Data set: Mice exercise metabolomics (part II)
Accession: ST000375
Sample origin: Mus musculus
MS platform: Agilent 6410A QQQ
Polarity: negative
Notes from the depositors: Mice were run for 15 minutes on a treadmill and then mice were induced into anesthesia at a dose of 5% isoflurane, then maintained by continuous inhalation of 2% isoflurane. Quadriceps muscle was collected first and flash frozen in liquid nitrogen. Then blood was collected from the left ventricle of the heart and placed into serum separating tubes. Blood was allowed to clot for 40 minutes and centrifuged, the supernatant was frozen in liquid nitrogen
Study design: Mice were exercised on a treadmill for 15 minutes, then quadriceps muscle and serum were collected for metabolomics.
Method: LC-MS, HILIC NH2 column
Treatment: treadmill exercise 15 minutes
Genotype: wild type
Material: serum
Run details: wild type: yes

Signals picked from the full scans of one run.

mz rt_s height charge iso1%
210.934 22 4.3e3 - -
247.043 65 1.4e4 - -
629.490 92 6.1e3 1 42
655.511 92 4.5e3 - -
675.488 93 8.4e3 1 44
600.514 94 6.9e4 1 40
598.500 94 6.7e3 1 58
682.588 94 4.9e3 1 53
699.519 95 1.3e4 1 42
564.538 95 1.1e4 1 47
653.532 95 1.0e4 1 45
651.519 95 9.8e3 - -
725.534 95 6.1e3 1 58
572.483 95 5.0e3 1 40
281.251 95 4.4e3 1 22
727.549 95 4.2e3 1 52
610.542 95 4.2e3 1 50
624.559 96 4.0e4 1 42
336.329 96 2.3e4 1 24
435.290 96 5.5e3 - -
622.543 96 4.5e3 1 58
283.266 96 4.3e3 - -
59.016 97 1.7e4 1 3
396.350 97 9.4e3 1 36
372.305 97 5.2e3 1 33
242.178 97 4.2e3 - -
417.323 98 8.3e3 1 27
461.293 98 7.0e3 1 28
389.293 99 6.6e3 1 34
864.578 101 3.1e5 1 52
840.560 101 1.3e5 1 48
816.564 101 5.1e4 1 50
868.582 101 3.5e4 1 40
892.605 101 2.6e4 1 58
890.588 101 1.8e4 1 49
850.568 101 1.3e4 1 51
862.560 101 1.2e4 1 56
888.576 101 1.1e4 1 58
838.547 101 1.0e4 - -
845.591 101 7.6e3 1 78
836.546 101 7.5e3 1 51
848.585 101 6.7e3 1 61
878.592 101 4.6e3 - -
818.583 102 5.9e4 1 44
790.554 102 2.4e4 1 44
445.188 102 6.8e3 - -
764.542 102 5.9e3 1 46
804.569 102 5.1e3 1 50
556.325 105 7.8e3 1 30
554.345 105 7.2e3 1 35
530.303 105 6.7e3 - -
602.310 105 6.1e3 1 34
626.348 105 4.9e3 1 36
817.552 107 6.3e3 - -
247.044 109 1.1e4 - -
249.041 109 4.0e3 - -
746.507 113 4.9e3 1 65
767.538 113 4.0e3 - -
762.524 114 5.6e3 1 60
794.551 117 2.0e4 1 42
890.588 117 1.7e4 1 49
850.566 117 1.5e4 1 54
862.561 117 1.1e4 1 55
888.575 117 9.4e3 1 56
766.532 117 8.1e3 - -
372.303 117 5.8e3 1 33
826.557 117 5.4e3 1 56
572.482 117 4.3e3 1 55
864.577 118 3.0e5 1 51
840.563 118 1.2e5 1 51
818.587 118 8.6e4 1 44
600.513 118 7.8e4 1 41
816.568 118 5.9e4 1 46
792.565 118 3.6e4 1 43
892.605 118 3.6e4 1 53
790.558 118 3.1e4 1 52
844.590 118 2.4e4 - -
789.609 118 1.4e4 - -
396.348 118 1.3e4 1 25
845.604 118 1.1e4 - -
682.588 118 9.8e3 1 59
848.591 118 8.5e3 1 50
804.571 118 8.1e3 1 50
701.530 118 7.9e3 1 46
764.542 118 6.8e3 - -
598.499 118 6.0e3 - -
814.550 118 5.6e3 1 49
878.588 118 5.5e3 1 51
765.556 118 5.2e3 - -
629.499 118 5.1e3 1 36
599.500 118 4.2e3 - -
624.557 119 7.4e4 1 43
564.536 119 4.1e4 1 39
653.534 119 2.3e4 1 45
699.518 119 1.7e4 1 49
651.520 119 1.4e4 1 47
677.533 119 1.4e4 1 45
627.522 119 1.2e4 1 47
836.546 119 1.0e4 1 53
725.534 119 8.3e3 1 53
417.322 119 7.7e3 1 26
675.510 119 6.8e3 1 48
826.675 119 6.3e3 1 54
871.664 119 5.4e3 - -
768.533 119 5.4e3 1 50
309.224 119 4.9e3 1 27
788.537 119 4.8e3 - -
59.015 120 2.5e4 1 3
255.233 120 2.1e4 1 18
679.550 120 1.5e4 - -
281.248 120 1.3e4 1 21
846.614 120 1.1e4 1 48
680.569 120 8.0e3 1 68
880.576 120 7.5e3 1 54
703.547 120 7.3e3 - -
727.551 120 7.0e3 1 54
389.291 120 6.2e3 - -
646.613 120 5.3e3 1 48
336.328 121 9.2e4 1 24
445.187 121 2.2e4 - -
706.634 121 1.0e4 1 51
283.264 121 7.9e3 1 20
279.233 121 6.5e3 1 20
622.542 121 5.9e3 - -
610.542 121 4.9e3 1 51
834.581 121 4.0e3 1 52
461.291 122 5.9e3 1 32
708.646 122 4.6e3 1 50
473.218 124 8.4e3 1 33
446.191 124 5.8e3 1 20
955.973 147 5.7e4 1 19
996.011 147 1.2e4 1 31
235.181 148 6.8e3 - -
264.160 150 3.1e4 1 19
554.345 150 2.9e4 1 33
626.347 150 1.9e4 1 34
121.041 150 1.1e4 1 12
850.567 150 8.8e3 1 61
826.675 150 8.5e3 1 53
798.643 150 7.4e3 - -
578.336 150 6.5e3 1 30
888.577 150 5.6e3 1 59
810.678 150 4.0e3 1 33
864.576 151 1.8e5 1 51
804.560 151 2.5e4 1 52
794.557 151 2.4e4 1 36
868.590 151 1.9e4 - -
892.606 151 1.7e4 1 55
530.302 151 1.1e4 1 26
802.562 151 1.0e4 1 49
846.636 151 1.0e4 1 48
556.325 151 1.0e4 1 31
890.588 151 9.4e3 1 49
602.315 151 8.6e3 1 30
582.375 151 7.7e3 1 38
821.584 151 6.4e3 - -
580.354 151 6.3e3 1 30
848.608 151 5.9e3 - -
780.560 151 5.8e3 1 50
863.558 151 5.8e3 - -
871.687 151 5.7e3 1 74
838.538 152 5.1e4 1 46
834.511 152 1.3e4 1 54
814.542 152 9.0e3 1 45
834.612 152 5.2e3 1 54
836.525 153 7.2e4 1 54
790.541 154 1.4e6 1 49
788.524 154 3.6e5 1 48
774.544 154 2.8e5 1 46
772.529 154 2.0e5 1 49
770.517 154 2.4e4 1 53
810.509 154 1.4e4 1 50
812.524 154 1.3e4 1 50
784.494 154 1.1e4 1 49
327.232 154 1.1e4 1 24
808.501 154 4.6e3 1 58
762.510 155 9.9e5 1 47
746.515 155 6.7e5 1 46
786.509 155 1.7e5 1 49
766.539 155 1.4e5 1 43
760.510 155 4.5e4 1 48
738.509 156 4.7e4 1 47
722.513 156 3.6e4 1 44
726.544 156 3.0e4 1 49
740.521 156 1.9e4 1 42
734.482 156 7.9e3 1 52
736.502 156 7.6e3 1 38
720.498 156 5.4e3 1 44
742.539 157 3.5e4 1 43
700.529 157 2.4e4 1 44
714.509 157 1.6e4 1 48
728.558 157 1.6e4 1 39
716.523 157 1.4e4 1 39
698.514 157 7.2e3 1 52
866.536 170 4.9e3 - -
825.604 171 9.5e3 1 63
841.539 171 4.3e3 - -
819.525 172 9.8e3 1 54
207.070 173 1.4e4 - -
793.542 173 4.5e3 1 75
253.093 174 1.0e4 - -
817.520 174 4.6e3 - -
783.557 175 6.2e3 1 65
464.314 175 5.4e3 1 31
462.299 177 7.5e3 1 27
480.310 178 3.0e4 1 27
193.071 178 9.5e3 1 11
821.536 178 6.3e3 1 59
582.237 178 4.4e3 1 39
524.279 179 8.7e4 1 30
890.637 179 1.3e4 1 45
473.283 179 6.1e3 1 30
436.284 180 1.1e4 1 28
478.294 180 9.8e3 1 24
888.624 181 1.5e4 1 61
500.279 181 8.7e3 1 28
243.063 181 8.1e3 - -
421.227 182 6.2e4 1 23
793.512 182 6.6e3 1 55
795.522 182 5.8e3 1 54
465.305 182 4.7e3 1 45
773.533 183 3.5e4 - -
775.547 183 1.6e4 - -
769.503 183 5.9e3 1 57
476.278 183 5.3e3 1 32
452.278 184 1.7e4 1 25
771.518 184 1.2e4 - -
761.533 185 4.0e3 - -
747.519 186 2.7e5 1 44
805.478 186 6.2e3 - -
745.503 187 3.8e4 - -
721.502 188 2.1e4 1 44
719.487 189 1.0e4 1 42
806.534 189 4.2e3 - -
293.180 190 6.6e3 1 22
693.471 192 4.2e3 1 41
279.040 194 1.9e4 1 14
279.163 194 4.2e3 1 24
279.165 195 4.0e3 - -
339.200 196 9.1e3 1 23
265.148 199 1.6e4 1 19
325.185 201 4.8e4 1 21
247.042 202 5.6e3 - -
390.268 205 4.3e3 1 25
311.169 206 6.5e4 1 20
215.034 206 5.7e4 1 7
248.973 206 7.3e3 - -
239.069 208 5.6e3 1 13
337.312 209 6.5e3 1 29
297.154 210 1.5e4 1 17
311.294 213 7.0e3 1 28
355.266 215 5.0e3 - -
309.281 217 3.1e4 1 22
297.280 217 4.1e3 - -
331.264 218 2.2e4 1 23
365.217 218 6.1e3 - -
909.552 221 2.0e5 1 52
327.234 222 3.7e5 1 23
911.564 222 1.1e5 1 43
329.249 222 1.0e5 1 22
363.210 222 1.3e4 1 26
308.268 222 4.4e3 - -
907.535 224 1.1e4 1 58
885.553 225 8.8e5 1 51
307.264 225 1.9e4 - -
283.265 226 2.9e5 1 19
943.509 226 5.1e3 1 57
295.265 226 4.3e3 1 24
285.102 227 4.2e3 - -
883.535 228 6.1e4 1 48
305.248 229 3.8e4 1 21
871.537 229 4.2e3 1 52
181.072 229 4.1e3 - -
303.234 230 2.1e5 1 21
881.520 230 2.4e4 1 54
281.249 231 1.1e6 1 18
377.236 231 4.5e3 1 28
269.249 232 1.8e4 1 21
317.226 232 5.1e3 1 24
301.218 233 4.4e4 1 22
861.550 233 4.0e4 1 47
857.519 233 3.6e4 1 51
859.532 234 2.0e4 1 44
837.549 235 3.1e4 1 43
279.234 236 6.6e5 1 19
835.534 236 4.3e4 1 47
833.519 237 2.2e4 1 50
201.023 237 5.0e3 - -
267.233 238 1.3e4 - -
255.234 239 1.2e6 1 16
809.519 239 1.1e4 1 51
351.221 239 6.8e3 1 23
277.218 241 3.4e4 1 20
807.503 241 4.9e3 1 52
310.127 244 2.0e4 - -
253.218 246 1.3e5 1 17
241.218 247 1.6e4 1 18
366.109 248 5.7e3 - -
367.106 249 2.3e4 - -
895.319 249 4.4e3 - -
251.202 251 5.2e3 - -
239.129 256 6.4e3 - -
509.288 257 4.5e3 - -
227.202 258 4.2e4 1 16
157.037 261 5.7e3 - -
166.038 262 1.1e4 - -
297.109 274 4.1e3 - -
112.052 275 7.2e3 - -
690.317 276 6.4e3 - -
299.092 276 5.0e3 1 15
88.041 283 1.9e5 1 4
283.114 284 2.0e4 - -
261.132 284 6.2e3 - -
130.064 285 2.3e5 1 6
199.171 285 5.3e3 1 17
472.179 293 1.0e4 1 22
116.073 295 1.6e4 - -
291.168 301 1.2e4 1 15
188.021 309 6.9e3 1 7
196.075 310 6.7e3 - -
293.176 311 1.8e4 1 20
329.152 311 4.5e3 - -
114.057 312 1.5e4 - -
146.083 313 9.6e3 - -
179.057 314 1.0e4 1 12
164.073 316 3.6e4 1 11
239.078 316 4.0e3 - -
203.084 317 1.4e4 - -
171.140 323 5.7e3 1 14
316.117 325 4.3e3 - -
292.073 328 6.4e3 - -
242.081 330 6.8e3 - -
148.045 331 9.1e3 1 10
139.008 335 6.0e3 1 5
872.639 337 7.2e3 1 56
377.086 339 4.2e4 1 15
882.528 347 1.6e4 1 52
881.518 349 1.2e4 - -
157.124 350 3.4e4 1 10
878.499 350 5.3e3 1 54
848.545 351 6.6e3 1 56
880.514 352 2.1e4 - -
844.608 352 4.6e3 - -
818.536 354 4.0e3 - -
135.032 355 1.5e4 1 8
212.005 356 5.6e3 1 14
839.560 357 6.6e3 - -
212.003 357 5.7e3 1 14
856.512 359 5.1e3 1 51
892.488 360 5.4e3 - -
834.531 362 5.6e5 1 50
832.513 370 2.3e4 1 51
810.529 371 4.1e4 1 51
812.543 373 2.7e4 1 44
820.514 373 8.6e3 1 52
830.498 374 8.2e3 1 53
599.321 377 2.5e4 1 31
806.499 378 9.6e4 1 49
643.289 379 4.9e3 1 37
143.109 381 6.3e3 - -
788.546 382 1.4e5 1 45
786.530 385 5.6e4 1 47
782.499 385 4.8e3 1 42
619.289 387 2.2e4 1 31
784.513 388 4.3e3 1 45
848.545 389 2.3e4 1 57
261.058 392 4.7e3 - -
247.042 393 1.7e4 - -
760.514 394 1.2e4 1 46
824.544 394 4.9e3 1 51
329.191 395 1.8e4 1 20
243.045 396 6.7e3 1 13
243.047 397 7.2e3 1 12
173.096 399 6.4e3 - -
820.514 401 4.2e3 1 55
249.038 404 6.8e3 - -
173.094 404 6.6e3 - -
267.075 407 2.2e4 - -
303.051 407 5.0e3 - -
175.044 409 1.7e4 1 13
248.973 409 6.1e3 - -
61.996 414 4.4e3 - -
955.972 418 2.4e4 1 21
249.039 423 4.5e3 - -
248.974 424 6.0e3 - -
321.096 425 9.9e3 1 18
182.014 426 6.4e4 1 6
149.988 426 5.9e3 1 7
173.095 430 7.3e3 - -
175.044 432 1.6e4 - -
267.074 435 2.9e4 - -
115.077 435 5.7e3 - -
303.051 435 5.7e3 1 22
139.985 435 4.4e3 - -
207.070 440 1.2e4 - -
248.973 441 5.9e3 - -
285.103 441 4.0e3 - -
242.176 450 3.0e4 1 16
980.017 453 4.9e4 - -
180.067 454 4.4e4 1 12
